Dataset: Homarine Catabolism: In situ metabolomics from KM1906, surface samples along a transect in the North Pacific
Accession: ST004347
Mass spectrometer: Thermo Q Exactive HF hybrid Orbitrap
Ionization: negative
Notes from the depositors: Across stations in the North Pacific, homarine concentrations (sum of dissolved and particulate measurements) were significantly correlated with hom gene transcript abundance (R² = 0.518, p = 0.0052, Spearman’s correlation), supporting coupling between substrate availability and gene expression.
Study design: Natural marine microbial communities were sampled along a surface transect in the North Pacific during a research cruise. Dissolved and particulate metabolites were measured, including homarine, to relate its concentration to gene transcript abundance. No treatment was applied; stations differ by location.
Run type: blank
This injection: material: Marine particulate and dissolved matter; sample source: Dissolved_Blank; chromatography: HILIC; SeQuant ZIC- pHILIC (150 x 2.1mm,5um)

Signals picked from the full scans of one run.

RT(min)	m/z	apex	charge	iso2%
15.36	212.235	2.7e5	-	-
15.36	134.072	8.0e4	-	-
15.36	88.003	8.0e4	-	-
15.36	117.018	7.3e4	-	-
15.36	238.870	6.2e4	-	-
15.37	120.056	3.4e5	-	-
15.37	121.051	3.3e5	-	-
15.37	123.056	3.3e5	-	-
15.37	130.040	3.2e5	-	-
15.37	81.045	3.1e5	-	-
15.37	159.067	3.1e5	-	-
15.37	110.035	3.1e5	-	-
15.37	150.067	3.0e5	-	-
15.37	90.009	2.8e5	-	-
15.37	124.051	2.8e5	-	-
15.37	133.051	2.7e5	-	-
15.37	118.040	2.7e5	-	-
15.37	111.055	2.7e5	-	-
15.37	157.051	2.7e5	-	-
15.37	108.019	2.5e5	-	-
15.37	175.062	2.3e5	-	-
15.37	121.040	2.3e5	-	-
15.37	138.067	2.3e5	-	-
15.37	65.997	2.3e5	-	-
15.37	98.024	2.2e5	-	-
15.37	86.024	2.1e5	-	-
15.37	93.008	2.1e5	-	-
15.37	162.067	2.0e5	-	-
15.37	111.019	1.9e5	-	-
15.37	147.067	1.9e5	-	-
15.37	149.046	1.8e5	-	-
15.37	125.035	1.8e5	-	-
15.37	99.019	1.7e5	-	-
15.37	177.078	1.7e5	-	-
15.37	137.035	1.6e5	-	-
15.37	97.040	1.6e5	-	-
15.37	166.062	1.6e5	-	-
15.37	152.046	1.5e5	-	-
15.37	187.062	1.5e5	-	-
15.37	74.024	1.4e5	-	-
15.37	164.046	1.4e5	-	-
15.37	198.079	1.3e5	-	-
15.37	84.019	1.2e5	-	-
15.37	96.056	1.1e5	-	-
15.37	173.083	1.1e5	-	-
15.37	161.046	1.1e5	-	-
15.37	140.046	1.1e5	-	-
15.37	100.039	1.1e5	-	-
15.37	116.024	1.0e5	-	-
15.37	144.056	9.9e4	-	-
15.37	96.008	9.9e4	-	-
15.37	119.024	9.7e4	-	-
15.37	190.073	9.7e4	-	-
15.37	160.051	9.4e4	-	-
15.37	146.072	8.9e4	-	-
15.37	191.093	6.8e4	-	-
15.37	139.050	6.1e4	-	-
15.37	72.008	5.1e4	-	-
15.39	186.078	1.7e5	-	-
15.39	215.083	5.2e4	-	-
15.41	150.937	5.7e4	-	-
15.42	227.044	9.6e4	-	-
15.42	360.889	6.4e4	-	-
15.42	237.124	6.4e4	-	-
15.44	240.871	6.7e4	-	-
15.45	335.903	5.6e4	-	-
15.45	146.024	5.5e4	-	-
15.47	299.914	6.5e4	-	-
15.47	283.630	6.3e4	-	-
15.47	164.082	5.3e4	-	-
15.48	137.940	8.6e4	-	-
15.48	310.903	6.3e4	-	-
15.48	259.921	6.0e4	-	-
15.53	74.993	8.2e4	-	-
15.53	414.876	5.5e4	-	-
15.55	135.944	1.9e5	-	-
15.56	143.071	5.6e4	-	-
15.59	61.036	8.0e4	-	-
15.64	120.019	6.4e4	-	-
15.64	165.041	4.2e4	-	-
15.66	398.874	1.0e5	-	-
15.67	66.009	2.0e5	-	-
15.67	99.019	9.9e4	-	-
15.67	160.051	7.9e4	-	-
15.67	173.047	7.9e4	-	-
15.69	414.877	5.5e4	-	-
15.69	78.966	4.3e4	-	-
15.69	123.979	4.1e4	-	-
15.70	235.122	6.6e4	-	-
15.72	298.914	2.6e5	-	-
15.72	336.899	2.4e5	-	-
15.72	65.997	1.3e5	-	-
15.72	149.046	1.1e5	-	-
15.72	146.072	8.3e4	-	-
15.72	144.056	7.9e4	-	-
15.72	135.035	6.9e4	-	-
15.72	191.057	4.8e4	-	-
15.73	92.024	2.8e5	-	-
15.73	136.051	2.8e5	-	-
15.73	280.903	1.2e5	-	-
15.73	177.078	1.1e5	-	-
15.73	147.067	1.1e5	-	-
15.73	77.968	7.7e4	-	-
15.73	107.037	6.5e4	-	-
15.73	113.035	6.1e4	-	-
15.73	89.013	4.7e4	-	-
15.75	198.954	1.9e5	-	-
15.75	134.072	5.8e4	-	-
15.75	225.089	5.1e4	-	-
15.75	150.030	5.1e4	-	-
15.77	82.029	2.6e5	-	-
15.77	135.056	5.6e4	-	-
15.81	150.937	5.2e4	-	-
15.81	88.987	4.8e4	-	-
15.83	61.009	8.5e4	-	-
15.83	198.079	6.3e4	-	-
15.83	206.163	4.6e4	-	-
15.84	61.001	3.2e5	-	-
15.84	212.241	1.5e5	-	-
15.84	119.024	8.0e4	-	-
15.84	350.861	8.0e4	-	-
15.84	310.903	7.1e4	-	-
15.84	190.073	6.4e4	-	-
15.84	299.914	6.2e4	-	-
15.86	89.023	8.5e4	-	-
15.89	195.906	2.9e5	-	-
15.89	184.938	5.4e4	-	-
15.91	93.034	2.5e5	-	-
15.91	61.027	6.6e4	-	-
15.91	140.965	5.1e4	-	-
15.91	67.029	4.8e4	-	-
15.92	335.903	7.2e4	-	-
15.92	103.998	6.3e4	-	-
15.92	157.012	6.3e4	-	-
15.92	143.071	5.9e4	-	-
15.92	138.987	4.5e4	-	-
15.94	108.019	9.6e4	-	-
15.94	166.062	6.0e4	-	-
15.94	144.056	4.7e4	-	-
15.95	258.922	3.0e5	-	-
15.95	129.055	7.5e4	-	-
15.97	276.932	1.5e5	-	-
15.97	177.078	6.7e4	-	-
15.97	121.040	6.6e4	-	-
15.98	220.936	1.2e5	-	-
15.98	256.237	6.2e4	-	-
16.00	227.044	8.9e4	-	-
16.00	146.097	7.8e4	-	-
16.02	211.912	3.3e5	-	-
16.02	61.970	7.7e4	-	-
16.02	78.966	4.0e4	-	-
16.03	135.035	8.1e4	-	-
16.03	200.986	7.6e4	-	-
16.03	235.953	5.6e4	-	-
16.06	199.170	9.6e4	-	-
16.08	78.958	5.3e4	-	-
16.09	63.961	6.2e4	-	-
16.11	212.236	2.2e5	-	-
16.11	212.134	1.1e5	-	-
16.11	115.003	4.0e4	-	-
16.13	66.009	3.3e5	-	-
16.13	95.024	3.0e5	-	-
16.13	81.045	2.9e5	-	-
16.13	82.029	2.9e5	-	-
16.13	150.067	2.7e5	-	-
16.13	133.051	2.6e5	-	-
16.13	105.045	2.6e5	-	-
16.13	171.067	2.6e5	-	-
16.13	157.051	2.5e5	-	-
16.13	107.024	2.4e5	-	-
16.13	110.035	2.4e5	-	-
16.13	123.055	2.3e5	-	-
16.13	124.051	2.3e5	-	-
16.13	175.062	2.3e5	-	-
16.13	186.078	2.1e5	-	-
16.13	189.078	2.0e5	-	-
16.13	108.019	2.0e5	-	-
16.13	111.055	1.9e5	-	-
16.13	97.040	1.8e5	-	-
16.13	121.040	1.6e5	-	-
16.13	177.078	1.6e5	-	-
16.13	146.035	1.4e5	-	-
16.13	152.046	1.4e5	-	-
16.13	161.046	1.3e5	-	-
16.13	99.019	1.3e5	-	-
16.13	198.079	1.2e5	-	-
16.13	166.062	1.1e5	-	-
16.13	164.046	1.1e5	-	-
16.13	116.024	1.1e5	-	-
16.13	108.056	1.1e5	-	-
16.13	84.019	1.0e5	-	-
16.13	172.062	1.0e5	-	-
16.13	94.029	1.0e5	-	-
16.13	114.019	9.0e4	-	-
16.13	133.040	8.5e4	-	-
16.13	96.008	8.2e4	-	-
16.13	237.125	5.3e4	-	-
16.13	165.078	5.3e4	-	-
16.14	134.072	9.2e4	-	-
16.14	69.008	8.8e4	-	-
16.14	119.024	8.6e4	-	-
16.14	89.013	5.4e4	-	-
16.14	164.082	5.0e4	-	-
16.16	112.003	4.0e4	-	-
16.17	173.047	8.7e4	-	-
16.17	110.043	6.8e4	-	-
16.17	215.082	5.9e4	-	-
16.17	137.940	5.8e4	-	-
16.17	172.007	4.1e4	-	-
16.19	113.035	7.9e4	-	-
16.19	283.630	6.1e4	-	-
16.20	61.115	1.7e5	-	-
16.20	61.009	1.0e5	-	-
16.20	129.055	7.3e4	-	-
16.22	77.968	6.0e4	-	-
16.22	275.936	5.8e4	-	-
16.24	74.992	7.1e4	-	-
16.25	65.997	1.7e5	-	-
16.25	100.039	7.6e4	-	-
16.25	127.050	6.1e4	-	-
16.25	124.019	4.7e4	-	-
16.28	88.003	7.1e4	-	-
16.30	105.045	2.8e5	-	-
16.30	159.067	1.9e5	-	-
16.30	144.056	7.4e4	-	-
16.30	228.089	6.6e4	-	-
16.30	191.094	5.6e4	-	-
16.31	67.029	9.9e4	-	-
16.31	335.903	6.5e4	-	-
16.33	150.937	5.8e4	-	-
16.33	72.008	5.2e4	-	-
16.34	212.132	1.3e5	-	-
16.34	118.926	1.2e5	-	-
16.39	61.036	7.7e4	-	-
16.41	121.029	2.7e5	-	-
16.41	212.018	1.4e5	-	-
16.41	380.863	9.9e4	-	-
16.41	198.078	9.2e4	-	-
16.41	103.998	7.5e4	-	-
16.42	90.009	1.8e5	-	-
16.42	117.018	8.7e4	-	-
16.42	78.958	5.0e4	-	-
16.44	61.115	1.7e5	-	-
16.44	99.925	8.3e4	-	-
16.44	283.630	6.5e4	-	-
16.45	117.928	2.6e5	-	-
16.45	114.933	1.7e5	-	-
16.47	211.912	3.2e5	-	-
16.47	118.040	2.8e5	-	-
16.47	162.067	2.1e5	-	-
16.47	212.235	2.0e5	-	-
16.47	201.078	1.3e5	-	-
16.47	192.911	1.0e5	-	-
16.47	212.240	9.3e4	-	-
16.47	61.970	6.8e4	-	-
16.49	259.025	5.8e4	-	-
16.49	123.019	5.5e4	-	-
16.49	155.946	3.9e4	-	-
16.50	96.959	2.4e5	-	-
16.50	320.896	1.7e5	-	-
16.50	274.881	4.4e4	-	-
16.52	436.858	8.3e4	-	-
16.52	100.039	6.7e4	-	-
16.52	204.913	6.5e4	-	-
16.53	358.881	1.4e5	-	-
16.55	85.028	9.8e4	-	-
16.55	310.902	6.7e4	-	-
16.55	172.007	4.2e4	-	-
16.56	350.861	8.7e4	-	-
16.56	160.051	6.9e4	-	-
16.58	259.921	5.8e4	-	-
16.58	173.047	3.9e4	-	-
16.59	215.082	5.1e4	-	-
16.59	93.017	3.6e4	-	-
16.61	61.009	7.0e4	-	-
16.61	140.965	6.9e4	-	-
16.63	252.015	1.3e5	-	-
16.63	102.055	6.6e4	-	-
16.63	283.630	6.4e4	-	-
16.63	71.013	5.2e4	-	-
16.64	96.976	3.4e5	-	-
16.64	103.998	5.5e4	-	-
16.64	108.056	3.9e4	-	-
16.66	196.903	9.0e4	-	-
16.66	335.903	6.8e4	-	-
16.67	117.018	8.1e4	-	-
16.69	398.874	1.1e5	-	-
16.69	257.925	9.2e4	-	-
16.69	227.043	8.3e4	-	-
16.72	328.879	4.6e4	-	-
16.74	96.959	2.3e5	-	-
16.74	458.840	7.5e4	-	-
16.75	198.079	8.3e4	-	-
16.75	199.170	6.1e4	-	-
16.75	112.998	5.1e4	-	-
16.75	357.885	4.1e4	-	-
16.78	227.040	9.9e4	-	-
16.78	158.016	4.9e4	-	-
16.78	123.974	3.9e4	-	-
16.80	116.024	1.2e5	-	-
16.80	256.237	8.7e4	-	-
16.80	297.918	8.2e4	-	-
16.80	133.040	6.7e4	-	-
16.80	228.089	6.2e4	-	-
16.81	177.078	1.2e5	-	-
16.81	160.051	8.9e4	-	-
16.81	146.072	8.1e4	-	-
16.81	96.056	7.4e4	-	-
16.81	335.903	5.5e4	-	-
16.81	124.019	4.7e4	-	-
16.83	61.036	7.1e4	-	-
16.83	135.035	6.8e4	-	-
16.83	150.937	6.2e4	-	-
16.85	187.062	1.2e5	-	-
16.85	119.024	8.4e4	-	-
16.85	172.062	8.3e4	-	-
16.85	164.046	8.0e4	-	-
16.85	113.035	7.8e4	-	-
16.85	257.925	6.4e4	-	-
16.86	61.998	2.7e5	-	-
16.86	129.055	7.7e4	-	-
16.86	117.018	7.4e4	-	-
16.86	259.921	4.7e4	-	-
16.86	182.963	4.2e4	-	-
16.88	150.067	2.9e5	-	-
16.88	66.009	2.7e5	-	-
16.88	110.035	2.6e5	-	-
16.88	111.055	2.2e5	-	-
16.88	94.029	1.1e5	-	-
16.88	84.019	7.8e4	-	-
16.88	89.023	6.8e4	-	-
16.88	89.013	4.9e4	-	-
16.89	61.018	3.3e5	-	-
16.89	204.913	8.5e4	-	-
16.89	225.004	8.2e4	-	-
16.92	102.055	7.4e4	-	-
16.92	72.008	6.4e4	-	-
16.92	123.950	3.9e4	-	-
16.94	82.029	3.4e5	-	-
16.94	105.045	3.3e5	-	-
16.94	163.062	2.5e5	-	-
16.94	122.035	2.3e5	-	-
16.94	159.067	2.1e5	-	-
16.94	138.066	1.6e5	-	-
16.94	99.019	1.3e5	-	-
16.94	146.035	9.5e4	-	-
16.94	87.008	7.5e4	-	-
16.94	297.918	5.4e4	-	-
16.97	146.097	6.9e4	-	-
16.99	117.091	7.6e4	-	-
16.99	140.965	6.1e4	-	-
17.00	74.993	1.1e5	-	-
17.00	256.237	6.2e4	-	-
17.00	228.051	4.7e4	-	-
17.02	61.037	6.3e4	-	-
17.02	360.889	6.1e4	-	-
17.03	78.958	6.8e4	-	-
17.03	165.078	4.5e4	-	-
17.06	120.056	2.8e5	-	-
17.06	131.035	2.5e5	-	-
17.06	164.046	1.1e5	-	-
17.06	108.056	5.4e4	-	-
17.06	193.073	5.0e4	-	-
17.08	140.046	1.1e5	-	-
17.08	135.035	6.7e4	-	-
17.08	170.028	4.7e4	-	-
17.08	359.881	3.6e4	-	-
17.10	227.042	8.8e4	-	-
17.10	112.998	5.1e4	-	-
17.10	259.922	4.8e4	-	-
17.11	199.170	9.6e4	-	-
17.11	172.007	6.1e4	-	-
17.13	233.924	3.9e4	-	-
17.13	123.949	3.4e4	-	-
17.14	196.976	1.1e5	-	-
17.14	190.073	5.3e4	-	-
17.14	165.019	4.7e4	-	-
17.16	297.918	6.3e4	-	-
17.16	143.071	4.8e4	-	-
17.16	124.039	3.6e4	-	-
17.17	61.017	3.1e5	-	-
17.17	122.035	1.8e5	-	-
17.17	157.012	9.1e4	-	-
17.17	161.046	8.7e4	-	-
17.17	127.050	7.2e4	-	-
17.17	152.046	6.2e4	-	-
17.17	200.986	6.1e4	-	-
17.17	93.017	4.7e4	-	-
17.19	198.079	6.4e4	-	-
17.19	172.062	5.3e4	-	-
17.21	283.630	5.3e4	-	-
17.24	74.993	6.5e4	-	-
17.27	310.903	1.1e5	-	-
17.28	118.941	9.7e4	-	-
17.28	235.122	6.2e4	-	-
17.30	146.024	5.5e4	-	-
17.32	143.071	4.9e4	-	-
17.35	140.965	6.4e4	-	-
17.36	262.908	1.3e5	-	-
17.36	292.892	7.8e4	-	-
